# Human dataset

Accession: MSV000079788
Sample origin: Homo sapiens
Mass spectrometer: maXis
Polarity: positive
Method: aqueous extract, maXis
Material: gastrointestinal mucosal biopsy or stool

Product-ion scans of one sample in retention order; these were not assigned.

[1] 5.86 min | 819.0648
104.049 (41), 110.071 (47), 120.080 (71), 129.101 (73), 130.104 (36), 136.077 (100), 166.085 (42), 171.113 (34), 185.090 (35), 216.097 (56), 217.134 (37), 235.116 (34), 318.167 (42), 495.247 (35)

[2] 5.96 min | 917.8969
129.102 (59), 136.076 (18), 155.081 (13), 166.085 (16), 172.115 (37), 212.101 (23), 217.137 (100), 218.139 (16), 223.107 (13), 227.102 (16), 245.131 (22), 270.145 (13), 297.191 (14), 325.185 (12)

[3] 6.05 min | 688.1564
129.099 (27), 133.084 (28), 227.103 (17), 325.185 (17), 415.976 (16), 435.980 (18), 477.990 (17), 520.002 (24), 540.001 (60), 582.018 (29), 602.020 (100), 622.038 (38), 639.007 (17), 675.944 (21)

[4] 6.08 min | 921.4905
120.081 (17), 129.102 (73), 136.075 (45), 155.082 (21), 166.088 (21), 172.114 (54), 212.104 (32), 217.136 (100), 223.108 (23), 226.120 (22), 230.113 (20), 245.132 (22), 297.191 (30), 325.183 (25)

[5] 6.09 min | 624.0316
331.953 (2), 393.970 (3), 413.977 (3), 415.972 (2), 455.988 (3), 475.993 (3), 477.988 (5), 540.004 (13), 558.016 (4), 622.029 (100), 624.032 (2)

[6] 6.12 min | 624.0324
331.953 (2), 393.970 (3), 413.976 (2), 415.971 (2), 455.988 (3), 475.993 (3), 477.989 (5), 540.007 (11), 558.016 (4), 622.030 (100), 624.034 (2)

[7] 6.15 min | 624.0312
393.971 (3), 413.974 (2), 455.987 (3), 475.992 (3), 477.988 (5), 540.006 (13), 558.016 (4), 622.030 (100), 624.033 (2)

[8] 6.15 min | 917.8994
120.079 (17), 129.102 (65), 136.075 (21), 172.114 (45), 212.102 (15), 217.137 (100), 218.140 (12), 223.107 (21), 245.131 (22), 270.146 (11), 297.193 (14), 324.153 (14), 325.186 (12), 618.310 (17)

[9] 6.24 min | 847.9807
120.080 (20), 129.102 (88), 136.076 (44), 166.085 (31), 172.115 (54), 199.107 (20), 200.138 (25), 212.103 (23), 217.137 (100), 226.119 (23), 227.104 (21), 230.113 (21), 245.132 (32), 325.186 (23)

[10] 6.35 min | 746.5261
110.069 (19), 120.080 (44), 129.100 (51), 136.075 (100), 146.062 (28), 166.086 (24), 167.082 (23), 169.097 (18), 216.098 (24), 235.120 (14), 237.132 (17), 243.135 (19), 311.148 (14), 339.162 (19)

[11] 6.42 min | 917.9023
104.054 (14), 120.080 (15), 129.102 (55), 136.075 (29), 155.083 (16), 166.085 (15), 172.115 (47), 212.104 (15), 217.136 (100), 223.106 (16), 226.118 (20), 230.113 (17), 245.132 (22), 325.185 (16)

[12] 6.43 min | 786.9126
120.083 (34), 129.103 (77), 136.075 (38), 166.085 (31), 172.114 (43), 212.104 (27), 215.136 (18), 217.135 (100), 226.115 (28), 227.105 (30), 297.190 (19), 325.181 (22), 329.187 (18), 618.318 (21)

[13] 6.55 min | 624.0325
331.953 (2), 393.968 (3), 415.972 (2), 455.987 (2), 475.993 (3), 477.989 (5), 540.006 (11), 558.016 (4), 622.029 (100)

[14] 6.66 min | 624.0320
393.970 (3), 415.971 (2), 455.986 (2), 475.994 (3), 477.988 (5), 540.006 (11), 558.016 (5), 622.030 (100), 624.031 (2)

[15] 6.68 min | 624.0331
393.970 (3), 413.976 (2), 415.973 (2), 455.987 (3), 475.991 (4), 477.989 (5), 540.005 (11), 558.016 (4), 622.029 (100), 624.033 (2)

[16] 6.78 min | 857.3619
104.052 (31), 110.071 (43), 120.080 (100), 129.102 (100), 136.075 (88), 146.062 (30), 166.085 (39), 167.081 (37), 187.148 (30), 200.142 (30), 237.129 (41), 292.075 (32), 305.098 (46), 339.166 (31)

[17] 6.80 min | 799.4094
104.051 (26), 110.071 (27), 120.080 (100), 129.102 (66), 136.076 (93), 166.086 (40), 169.097 (19), 209.137 (24), 226.118 (22), 230.113 (19), 258.089 (21), 292.077 (41), 305.101 (21), 485.230 (21)

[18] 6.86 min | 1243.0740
104.053 (49), 136.077 (33), 185.090 (23), 256.123 (22), 292.078 (44), 305.098 (44), 357.177 (23), 408.109 (37), 431.141 (57), 465.129 (100), 466.135 (21), 467.124 (22), 485.233 (41), 536.162 (42)

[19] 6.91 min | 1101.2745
129.100 (54), 136.074 (23), 166.082 (24), 169.098 (28), 172.116 (32), 217.135 (100), 218.139 (25), 227.102 (19), 244.128 (18), 245.131 (39), 324.156 (19), 505.253 (20), 541.256 (31), 740.405 (24)

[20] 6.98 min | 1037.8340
104.054 (32), 136.074 (45), 147.111 (27), 155.080 (34), 159.092 (31), 201.099 (36), 202.111 (33), 230.113 (27), 245.092 (100), 258.117 (29), 344.162 (49), 475.287 (42), 678.364 (29), 1037.843 (47)

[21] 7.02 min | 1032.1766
120.080 (76), 147.114 (49), 153.102 (24), 159.091 (100), 160.093 (27), 245.095 (58), 258.108 (25), 344.164 (48), 347.229 (57), 475.287 (47), 542.226 (27), 560.237 (26), 574.353 (25), 707.304 (27)

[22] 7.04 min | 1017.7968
110.072 (41), 120.082 (52), 129.100 (74), 136.074 (43), 217.137 (40), 238.118 (42), 256.129 (45), 292.079 (51), 305.098 (100), 357.187 (43), 363.123 (50), 408.107 (43), 431.142 (83), 465.124 (66)

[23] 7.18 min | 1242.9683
104.052 (29), 120.082 (24), 129.103 (34), 185.088 (31), 292.078 (50), 305.097 (39), 374.202 (27), 408.107 (34), 431.140 (48), 465.132 (100), 466.129 (36), 485.239 (50), 536.161 (54), 537.167 (25)

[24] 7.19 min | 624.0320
331.955 (2), 393.971 (4), 413.975 (2), 415.972 (3), 455.987 (4), 475.993 (4), 477.988 (5), 540.006 (13), 558.013 (5), 622.030 (100), 624.031 (2)

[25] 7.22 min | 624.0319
393.970 (3), 415.972 (2), 455.987 (3), 475.993 (3), 477.990 (5), 540.005 (13), 558.015 (4), 622.029 (100), 624.032 (2)

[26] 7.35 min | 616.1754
237.199 (4), 497.162 (5), 499.132 (4), 540.006 (4), 543.143 (5), 555.157 (8), 557.160 (43), 558.010 (7), 558.161 (14), 558.226 (4), 559.226 (4), 573.905 (4), 614.185 (14), 616.176 (100)

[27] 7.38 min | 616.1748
498.150 (4), 499.157 (1), 540.007 (1), 543.151 (2), 555.168 (3), 556.168 (2), 557.162 (38), 558.165 (16), 559.167 (4), 601.152 (1), 614.178 (8), 616.175 (100)

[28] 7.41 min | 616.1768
498.150 (5), 499.156 (2), 543.147 (1), 555.167 (4), 556.167 (1), 557.163 (44), 558.166 (16), 559.169 (4), 614.179 (8), 616.176 (100)

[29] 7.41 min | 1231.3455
155.076 (8), 242.147 (8), 496.250 (7), 571.180 (35), 572.186 (20), 597.145 (11), 613.175 (21), 615.167 (100), 616.173 (50), 617.179 (18), 617.266 (10), 830.421 (10), 1189.641 (8), 1231.345 (39)

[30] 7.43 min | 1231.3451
110.071 (7), 120.078 (12), 498.146 (14), 555.149 (7), 571.177 (26), 572.178 (10), 613.165 (10), 614.190 (8), 615.166 (100), 616.168 (68), 617.180 (24), 622.020 (9), 1215.331 (7), 1231.344 (41)

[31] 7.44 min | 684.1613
120.078 (20), 129.102 (22), 185.167 (21), 226.073 (18), 521.137 (51), 522.138 (25), 579.145 (19), 594.164 (73), 595.187 (21), 612.182 (19), 638.156 (19), 656.176 (100), 656.244 (21), 657.177 (40)

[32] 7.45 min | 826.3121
110.069 (8), 120.081 (8), 129.100 (7), 136.073 (14), 185.164 (9), 187.108 (9), 201.129 (9), 215.104 (9), 242.153 (7), 377.167 (8), 559.325 (7), 616.174 (100), 617.182 (41), 618.188 (18)

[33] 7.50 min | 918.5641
129.102 (100), 136.075 (63), 166.088 (31), 169.098 (21), 172.116 (52), 212.101 (28), 217.135 (91), 218.141 (25), 223.109 (27), 245.133 (48), 258.109 (28), 297.191 (31), 325.191 (22), 616.175 (31)

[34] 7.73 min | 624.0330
393.971 (4), 413.975 (2), 455.985 (3), 475.993 (3), 477.988 (5), 540.006 (11), 558.014 (4), 622.029 (100), 624.032 (2)

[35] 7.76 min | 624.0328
393.969 (4), 413.975 (3), 415.971 (2), 455.988 (3), 475.992 (3), 477.989 (6), 540.005 (13), 558.017 (5), 622.029 (100), 624.032 (2)

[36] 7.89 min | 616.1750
129.107 (2), 206.983 (2), 498.145 (5), 555.164 (6), 556.170 (3), 557.162 (54), 557.243 (4), 558.011 (2), 558.165 (24), 559.164 (5), 569.077 (2), 598.187 (2), 614.177 (13), 616.175 (100)

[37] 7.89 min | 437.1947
102.944 (6), 113.944 (6), 127.006 (6), 163.108 (6), 190.891 (7), 205.032 (6), 217.972 (6), 239.082 (6), 302.865 (6), 305.048 (6), 311.174 (8), 329.186 (11), 335.203 (6), 437.191 (100)

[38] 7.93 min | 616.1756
471.178 (2), 498.147 (6), 499.153 (3), 543.153 (3), 544.157 (2), 555.160 (2), 557.163 (61), 558.167 (23), 559.159 (2), 601.161 (2), 602.037 (2), 602.157 (2), 614.177 (11), 616.177 (100)

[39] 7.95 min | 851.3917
120.082 (16), 129.101 (14), 136.074 (12), 172.113 (7), 212.108 (7), 217.136 (14), 223.112 (6), 227.106 (7), 297.183 (7), 354.179 (6), 437.193 (100), 438.198 (24), 466.218 (6), 535.963 (6)

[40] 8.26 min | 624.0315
331.953 (2), 393.970 (3), 413.976 (3), 415.972 (2), 455.986 (3), 475.991 (4), 477.989 (6), 540.005 (13), 558.015 (4), 622.029 (100), 624.033 (2)

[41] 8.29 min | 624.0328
331.954 (2), 393.971 (3), 413.974 (2), 415.972 (2), 455.987 (2), 475.992 (3), 477.988 (5), 540.004 (13), 558.016 (4), 622.029 (100), 624.033 (2)

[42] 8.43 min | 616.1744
102.068 (3), 283.079 (3), 371.966 (4), 432.044 (4), 477.993 (6), 498.145 (9), 555.177 (4), 557.162 (45), 558.164 (18), 560.176 (4), 572.183 (3), 601.145 (4), 614.179 (10), 616.174 (100)

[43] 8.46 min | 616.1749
152.156 (5), 193.141 (4), 232.029 (4), 248.984 (7), 306.132 (4), 337.270 (5), 373.225 (4), 477.984 (5), 540.015 (5), 555.165 (6), 557.162 (48), 558.160 (17), 614.173 (8), 616.173 (100)

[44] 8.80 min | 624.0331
331.953 (2), 393.970 (4), 413.975 (2), 415.971 (2), 455.986 (3), 475.991 (3), 477.987 (5), 540.005 (12), 558.016 (4), 622.029 (100), 624.030 (2)

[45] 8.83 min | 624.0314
331.953 (2), 393.970 (4), 413.976 (2), 415.971 (2), 455.986 (3), 475.994 (4), 477.987 (7), 540.005 (13), 558.014 (5), 622.028 (100), 624.031 (3)

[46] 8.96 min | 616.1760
102.070 (10), 163.103 (10), 184.070 (14), 270.253 (10), 339.289 (15), 365.367 (10), 465.215 (13), 473.691 (10), 498.150 (13), 555.174 (13), 557.160 (48), 558.169 (19), 614.186 (19), 616.170 (100)

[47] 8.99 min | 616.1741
113.059 (8), 120.078 (13), 145.013 (8), 211.073 (8), 423.088 (9), 455.372 (8), 457.972 (8), 498.141 (10), 557.163 (39), 557.998 (9), 558.159 (34), 559.164 (9), 614.184 (12), 616.174 (100)

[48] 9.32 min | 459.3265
186.069 (12), 194.858 (13), 213.927 (12), 231.055 (12), 245.110 (12), 257.002 (11), 273.123 (12), 273.172 (13), 288.996 (13), 303.078 (28), 319.815 (15), 421.838 (13), 432.734 (12), 459.325 (100)

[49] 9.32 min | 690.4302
184.072 (100), 185.078 (19), 186.073 (14), 220.110 (10), 258.185 (8), 457.500 (8), 477.969 (9), 497.087 (8), 540.012 (17), 582.000 (9), 602.020 (20), 603.018 (13), 622.025 (9), 673.940 (8)

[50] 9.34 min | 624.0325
331.955 (2), 393.969 (4), 413.977 (3), 415.972 (2), 455.988 (3), 475.992 (4), 477.989 (6), 540.005 (14), 558.016 (4), 622.029 (100), 624.032 (2)

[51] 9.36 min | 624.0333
331.954 (2), 393.970 (4), 413.975 (2), 415.971 (3), 455.985 (2), 475.994 (3), 477.988 (5), 540.005 (13), 558.018 (6), 622.029 (100), 624.035 (2)

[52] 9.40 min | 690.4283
184.072 (100), 185.082 (15), 186.083 (12), 212.928 (11), 312.021 (13), 455.981 (12), 520.029 (16), 528.548 (11), 540.005 (43), 582.010 (12), 602.023 (50), 622.018 (32), 648.978 (15), 673.943 (13)

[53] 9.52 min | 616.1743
167.146 (10), 210.917 (11), 291.947 (10), 305.275 (10), 341.164 (13), 361.131 (10), 394.770 (14), 504.315 (10), 519.036 (11), 557.164 (32), 558.164 (21), 559.154 (11), 614.147 (10), 616.179 (100)

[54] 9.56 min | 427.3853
107.082 (7), 144.101 (15), 144.124 (7), 153.126 (7), 167.143 (12), 195.176 (10), 247.236 (11), 251.834 (7), 265.246 (7), 283.187 (8), 301.086 (9), 324.326 (100), 325.327 (41), 367.281 (13)

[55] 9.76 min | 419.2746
169.001 (6), 185.072 (6), 222.970 (6), 236.893 (7), 263.106 (7), 266.956 (7), 301.136 (7), 307.891 (6), 335.172 (7), 339.197 (8), 351.174 (7), 355.197 (6), 357.209 (9), 419.275 (100)

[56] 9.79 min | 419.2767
115.960 (10), 131.931 (8), 137.028 (8), 149.024 (12), 155.018 (8), 223.082 (10), 225.020 (9), 248.949 (12), 269.071 (9), 293.175 (8), 353.176 (10), 357.211 (17), 375.219 (9), 419.276 (100)

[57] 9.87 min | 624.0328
393.971 (3), 415.972 (2), 455.989 (3), 475.992 (3), 477.988 (6), 540.005 (12), 558.015 (4), 622.030 (100), 624.035 (2)

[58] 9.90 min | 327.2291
135.081 (9), 137.972 (9), 147.968 (9), 168.028 (9), 178.013 (10), 180.023 (8), 187.112 (13), 195.113 (9), 199.113 (9), 203.852 (9), 211.070 (9), 213.130 (15), 265.130 (9), 327.232 (100)

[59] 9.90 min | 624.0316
393.970 (2), 455.986 (3), 475.992 (3), 477.988 (5), 540.004 (12), 558.015 (4), 622.029 (100)

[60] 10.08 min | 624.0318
393.969 (3), 413.980 (2), 415.972 (3), 455.986 (3), 475.992 (3), 477.988 (6), 540.005 (12), 558.014 (4), 622.028 (100)
